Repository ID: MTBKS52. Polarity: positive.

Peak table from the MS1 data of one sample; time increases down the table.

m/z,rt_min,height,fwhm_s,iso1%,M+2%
171.998,7.67,1.5e1,4,-,-
149.022,7.67,4.1e0,3,-,-
180.148,7.69,2.0e1,6,-,-
155.001,7.69,1.8e1,3,-,-
273.081,7.69,1.1e1,3,-,-
111.522,7.69,1.0e1,11,-,-
114.971,7.69,6.1e0,4,-,-
117.939,7.70,8.1e0,7,-,-
117.973,7.70,5.1e0,3,-,-
149.961,7.70,6.1e0,8,-,-
453.254,7.70,5.5e0,3,-,-
100.509,7.71,1.6e1,4,-,-
169.982,7.71,1.3e1,9,-,-
112.954,7.71,1.1e1,5,-,-
126.961,7.71,6.1e0,4,-,-
176.972,7.71,6.1e0,4,-,-
112.019,7.72,3.2e1,10,-,-
140.992,7.73,7.6e0,5,-,-
108.961,7.73,3.0e0,5,-,-
149.955,7.74,8.3e0,4,-,-
113.018,7.75,7.1e0,3,-,-
111.982,7.75,2.1e1,5,-,-
114.973,7.76,1.9e1,3,-,-
158.004,7.76,1.2e1,7,-,-
139.988,7.77,2.0e1,7,-,-
112.961,7.78,1.6e1,6,-,-
112.520,7.78,7.7e0,10,-,-
258.885,7.78,7.1e0,4,-,-
124.965,7.80,4.1e0,3,-,-
145.932,7.81,1.5e1,6,-,-
115.970,7.81,1.4e1,9,-,-
102.129,7.83,5.1e0,6,-,-
140.995,7.84,5.1e0,7,-,-
303.886,7.85,7.5e0,3,-,-
116.974,7.85,5.1e0,4,-,-
149.953,7.86,9.1e0,3,-,-
130.010,7.88,1.0e1,15,-,-
165.993,7.89,5.1e0,3,-,-
159.968,7.90,1.6e1,7,-,-
241.882,7.90,1.0e1,4,-,-
115.967,7.91,2.3e1,32,-,-
638.243,7.91,2.1e1,4,-,-
145.938,7.91,1.5e1,4,-,-
568.336,7.91,1.4e1,5,-,-
156.975,7.91,1.3e1,4,-,-
111.984,7.92,2.1e1,4,-,-
102.091,7.92,6.1e0,9,-,-
154.995,7.92,1.9e1,6,-,-
187.971,7.92,7.1e0,4,-,-
113.015,7.92,6.1e0,4,-,-
124.957,7.92,3.0e0,5,-,-
100.511,7.93,1.8e1,5,-,-
550.317,7.94,1.9e1,4,-,-
143.960,7.94,1.7e1,6,-,-
169.982,7.94,1.5e1,3,-,-
636.255,7.96,9.1e0,4,-,-
112.965,7.97,1.9e1,5,-,-
102.144,7.97,3.2e0,3,-,-
549.320,7.98,3.5e1,6,-,-
111.989,7.98,2.0e1,5,-,-
639.233,7.98,8.7e0,4,-,-
112.516,7.98,7.1e0,4,-,-
607.306,8.00,6.1e0,5,-,-
532.301,8.00,4.1e0,4,-,-
111.522,8.01,1.4e1,10,-,-
641.266,8.01,4.1e0,4,-,-
124.961,8.01,3.0e0,4,-,-
101.009,8.02,3.0e0,4,-,-
258.899,8.03,1.3e1,3,-,-
165.993,8.03,8.1e0,5,-,-
113.018,8.03,6.1e0,6,-,-
185.986,8.03,5.1e0,4,-,-
101.504,8.03,3.0e0,4,-,-
236.940,8.04,7.1e0,5,-,-
179.003,8.04,4.1e0,6,-,-
159.964,8.06,1.9e1,5,-,-
145.937,8.06,1.4e1,5,-,-
112.520,8.07,1.2e1,4,-,-
126.957,8.07,7.1e0,4,-,-
102.095,8.07,4.1e0,4,-,-
169.984,8.08,2.2e1,6,-,-
153.020,8.08,7.1e0,3,-,-
130.009,8.08,1.3e1,7,-,-
241.885,8.09,1.8e1,8,-,-
209.154,8.09,3.0e0,5,-,-
153.980,8.10,8.1e0,6,-,-
101.513,8.10,2.0e0,4,-,-
128.031,8.10,2.0e0,4,-,-
114.968,8.11,9.1e0,4,-,-
171.996,8.12,1.5e1,7,-,-
182.977,8.12,1.4e1,5,-,-
156.967,8.12,9.1e0,7,-,-
139.988,8.13,2.2e1,10,-,-
301.250,8.14,4.1e0,6,-,-
137.999,8.14,3.0e0,5,-,-
158.010,8.15,1.5e1,6,-,-
144.992,8.16,5.1e0,4,-,-
235.163,8.16,3.0e0,5,-,-
117.957,8.17,1.1e1,5,-,-
101.072,8.17,6.1e0,7,-,-
112.518,8.17,5.1e0,4,-,-
110.963,8.18,2.0e0,4,-,-
143.964,8.19,1.6e1,5,-,-
111.516,8.20,6.1e0,6,-,-
158.008,8.22,1.8e1,4,-,-
114.970,8.22,1.4e1,4,-,-
130.017,8.22,6.1e0,4,-,-
129.960,8.22,4.1e0,9,-,-
169.980,8.23,2.1e1,4,-,-
146.974,8.23,4.1e0,6,-,-
149.026,8.24,3.0e0,4,-,-
156.971,8.24,1.1e1,3,-,-
111.986,8.25,2.2e1,25,-,-
102.018,8.25,8.4e0,3,-,-
100.018,8.25,7.8e0,2,-,-
228.205,8.26,2.3e1,4,-,-
100.510,8.26,2.1e1,15,-,-
184.982,8.26,1.2e1,2,-,-
187.973,8.26,5.1e0,5,-,-
182.985,8.27,1.8e1,3,-,-
171.148,8.27,6.0e0,3,-,-
117.935,8.28,5.1e0,5,-,-
204.976,8.28,4.1e0,4,-,-
148.964,8.30,3.9e0,3,-,-
153.988,8.30,9.9e0,5,-,-
102.012,8.30,5.4e0,7,-,-
171.997,8.32,1.5e1,7,-,-
112.514,8.33,4.1e0,5,-,-
139.992,8.34,2.0e1,12,-,-
101.078,8.34,6.1e0,5,-,-
228.196,8.35,2.4e1,5,-,-
143.047,8.35,3.0e0,4,-,-
100.013,8.35,9.9e0,3,-,-
145.953,8.35,8.8e0,5,-,-
102.094,8.35,6.1e0,6,-,-
112.960,8.36,9.1e0,4,-,-
101.052,8.36,5.1e0,4,-,-
124.958,8.36,3.0e0,4,-,-
159.970,8.37,1.8e1,4,-,-
145.929,8.37,9.1e0,6,-,-
201.004,8.37,5.1e0,4,-,-
498.337,8.38,3.0e0,2,-,-
245.888,8.38,2.0e0,4,-,-
114.022,8.39,3.0e0,4,-,-
142.972,8.40,8.1e0,5,-,-
142.965,8.41,6.1e0,6,-,-
101.508,8.41,3.0e0,6,-,-
115.970,8.45,1.8e1,10,-,-
100.507,8.46,2.2e1,5,-,-
112.960,8.46,1.5e1,5,-,-
143.965,8.46,1.2e1,5,-,-
113.015,8.46,8.1e0,8,-,-
142.958,8.49,5.1e0,4,-,-
139.982,8.50,1.4e1,5,-,-
102.015,8.50,7.1e0,5,-,-
241.899,8.51,1.7e1,5,-,-
165.988,8.51,7.1e0,4,-,-
160.962,8.51,5.1e0,5,-,-
303.898,8.52,5.1e0,5,-,-
195.926,8.52,2.0e0,4,-,-
110.020,8.52,2.9e1,32,-,-
145.927,8.52,1.2e1,5,-,-
260.883,8.54,6.1e0,3,-,-
114.022,8.54,3.0e0,4,-,-
171.995,8.57,1.2e1,5,-,-
159.973,8.57,1.1e1,3,-,-
110.525,8.57,3.0e0,3,-,-
102.036,8.57,7.1e0,7,-,-
109.516,8.57,2.0e0,5,-,-
100.016,8.58,6.1e0,6,-,-
139.991,8.59,2.0e1,6,-,-
406.791,8.59,2.0e0,8,-,-
159.967,8.60,1.5e1,6,-,-
112.517,8.60,8.1e0,3,-,-
147.965,8.60,7.1e0,5,-,-
143.052,8.60,2.0e0,4,-,-
145.932,8.61,1.4e1,6,-,-
129.955,8.61,8.1e0,4,-,-
241.888,8.63,1.6e1,5,-,-
158.005,8.63,1.5e1,7,-,-
112.524,8.63,1.0e1,2,-,-
169.984,8.65,1.6e1,8,-,-
102.132,8.66,5.1e0,5,-,-
131.970,8.66,3.0e0,3,-,-
111.985,8.67,2.8e1,7,-,-
143.958,8.67,1.4e1,4,-,-
102.093,8.67,5.1e0,6,-,-
101.071,8.68,6.1e0,8,-,-
111.523,8.70,9.1e0,2,-,-
147.969,8.70,7.1e0,5,-,-
100.962,8.70,3.0e0,6,-,-
112.517,8.73,8.1e0,8,-,-
208.947,8.73,3.0e0,4,-,-
110.022,8.74,2.7e1,6,-,-
171.155,8.74,5.1e0,3,-,-
112.960,8.74,1.4e1,9,-,-
156.984,8.74,8.1e0,4,-,-
453.786,8.74,3.0e0,4,-,-
143.961,8.76,1.5e1,3,-,-
169.979,8.77,1.7e1,4,-,-
